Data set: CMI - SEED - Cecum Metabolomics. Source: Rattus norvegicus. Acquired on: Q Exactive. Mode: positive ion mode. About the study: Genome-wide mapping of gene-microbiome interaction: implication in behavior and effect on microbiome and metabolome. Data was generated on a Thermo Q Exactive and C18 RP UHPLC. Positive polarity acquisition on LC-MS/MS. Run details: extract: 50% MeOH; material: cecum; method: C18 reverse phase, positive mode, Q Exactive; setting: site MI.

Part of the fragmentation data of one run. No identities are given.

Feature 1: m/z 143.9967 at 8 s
84.9598   100; 97.0076   5; 102.9480   4; 102.9703   16; 120.0235   14;
120.9807   5; 122.0194   14

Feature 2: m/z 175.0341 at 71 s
133.9267   4; 146.0599   100; 147.0634   19; 151.9374   15; 175.0342   23

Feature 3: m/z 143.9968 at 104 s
84.9597   100; 97.0076   5; 102.9702   16; 120.0235   15; 122.0191   15

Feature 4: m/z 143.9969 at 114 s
84.9597   100; 97.0077   6; 102.9702   17; 120.0235   15; 120.9808   6;
122.0192   20

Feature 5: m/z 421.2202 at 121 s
106.0418   2; 109.0642   1; 179.8384   2; 403.2092   14; 421.2194   100

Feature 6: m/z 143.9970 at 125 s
84.9598   100; 97.0076   7; 102.9702   18; 120.0238   16; 120.9808   6;
122.0193   19

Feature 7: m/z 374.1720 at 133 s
168.9148   7; 177.8928   8; 274.1181   100; 275.1235   11; 309.2320   8;
312.1178   7; 374.1706   71

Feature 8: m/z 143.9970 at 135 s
84.9599   100; 97.0077   5; 102.9704   16; 120.0238   22; 120.9809   5;
122.0192   23

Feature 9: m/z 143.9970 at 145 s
84.9598   100; 97.0076   7; 102.9703   22; 120.0236   24; 120.9810   8;
122.0192   29

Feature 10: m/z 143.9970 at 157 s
84.9598   100; 97.0077   8; 102.9703   16; 120.0236   22; 120.9811   7;
121.9662   5; 122.0191   29

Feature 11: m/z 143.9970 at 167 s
84.9598   100; 97.0078   9; 102.9702   17; 120.0236   25; 122.0193   32

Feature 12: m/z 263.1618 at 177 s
64.0472   5; 70.0655   10; 203.9405   6; 260.7178   7; 263.1610   100

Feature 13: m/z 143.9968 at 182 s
84.9598   100; 97.0075   11; 102.9703   18; 103.0543   6; 120.0237   30;
120.9808   5; 121.9660   6; 122.0192   33

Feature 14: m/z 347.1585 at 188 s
202.0069   5; 204.0628   33; 216.0305   6; 347.1582   100

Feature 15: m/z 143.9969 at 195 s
84.9598   100; 97.0076   9; 102.9703   20; 117.0701   13; 120.0236   25;
120.9808   5; 121.9663   6; 122.0193   36

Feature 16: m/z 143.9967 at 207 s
84.9597   100; 97.0074   11; 102.9701   16; 120.0236   27; 120.9810   6;
121.9663   8; 122.0191   38

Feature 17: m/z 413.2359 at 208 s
93.0701   7; 95.0857   6; 96.0046   6; 105.0698   6; 107.0855   14;
119.0858   14; 127.9160   7; 133.1014   10; 135.1172   12; 145.1021   7;
147.1170   9; 161.1322   9; 163.1119   6; 173.1329   6; 194.2428   5;
229.1956   7; 253.1969   8; 276.2451   5; 318.1282   7; 413.2402   100

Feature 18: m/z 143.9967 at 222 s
79.0180   6; 84.9597   100; 97.0077   11; 102.9702   16; 120.0234   30;
120.9807   7; 121.9662   9; 122.0191   43

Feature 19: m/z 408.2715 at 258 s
76.0083   6; 96.0445   10; 111.0805   6; 408.2725   100

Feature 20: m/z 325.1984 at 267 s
89.9306   2; 193.1229   2; 307.2398   3; 325.1978   100

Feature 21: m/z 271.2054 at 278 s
72.9696   3; 78.9500   3; 81.0702   5; 84.9597   5; 95.0858   22;
143.0856   12; 145.1011   40; 157.1011   13; 159.1170   13; 169.1010   6;
171.1168   16; 174.9009   3; 182.8468   3; 192.9104   4; 197.1324   7;
225.1649   4; 235.1475   7; 253.1949   17; 271.2093   100

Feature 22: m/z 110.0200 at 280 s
67.0546   13; 77.9989   14; 87.0041   100; 96.0095   12

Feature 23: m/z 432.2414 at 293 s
125.0957   6; 289.2123   4; 373.2049   7; 391.2166   15; 409.2272   44;
410.2301   5; 413.3026   5; 427.2361   100; 428.2445   5

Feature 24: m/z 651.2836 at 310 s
180.1017   50; 333.1266   12; 347.1039   26; 359.1058   17; 365.1159   100;
366.1184   7; 472.1891   7; 651.2793   6

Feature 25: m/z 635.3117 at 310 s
180.1022   5; 224.0589   23; 331.1359   13; 349.1432   100; 350.1466   7;
367.1561   25; 385.1440   5; 456.2170   6; 510.2318   14

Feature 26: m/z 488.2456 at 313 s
51.9747   6; 109.1015   8; 192.9750   6; 409.1828   12; 411.1983   100;
412.1992   11; 413.1797   8; 429.2067   84; 430.2109   11; 447.2188   100;
448.2201   10

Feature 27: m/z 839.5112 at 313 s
183.1174   7; 306.2303   8; 409.1825   25; 411.1973   100; 412.2016   8;
427.1875   7; 429.2099   70; 495.4003   8

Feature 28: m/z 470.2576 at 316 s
95.0853   5; 405.1428   4; 429.2311   35; 430.2353   4; 447.2425   100;
448.2439   16

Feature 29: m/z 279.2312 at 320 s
67.0546   53; 69.0702   17; 79.0545   10; 81.0700   100; 83.0856   12;
93.0699   14; 95.0856   100; 107.0853   25; 109.1015   73; 119.0852   14;
121.1012   30; 123.1168   30; 133.1007   10; 135.1169   29; 147.1174   9;
149.1323   16; 161.1327   9; 163.1479   7; 206.1142   33; 243.2098   8;
261.2218   33; 279.2343   83

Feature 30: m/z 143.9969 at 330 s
62.9294   20; 79.0180   21; 84.9598   67; 88.0232   11; 102.9704   9;
103.9556   12; 120.0238   9; 120.9647   13; 121.9662   100; 122.0191   32;
128.0620   7
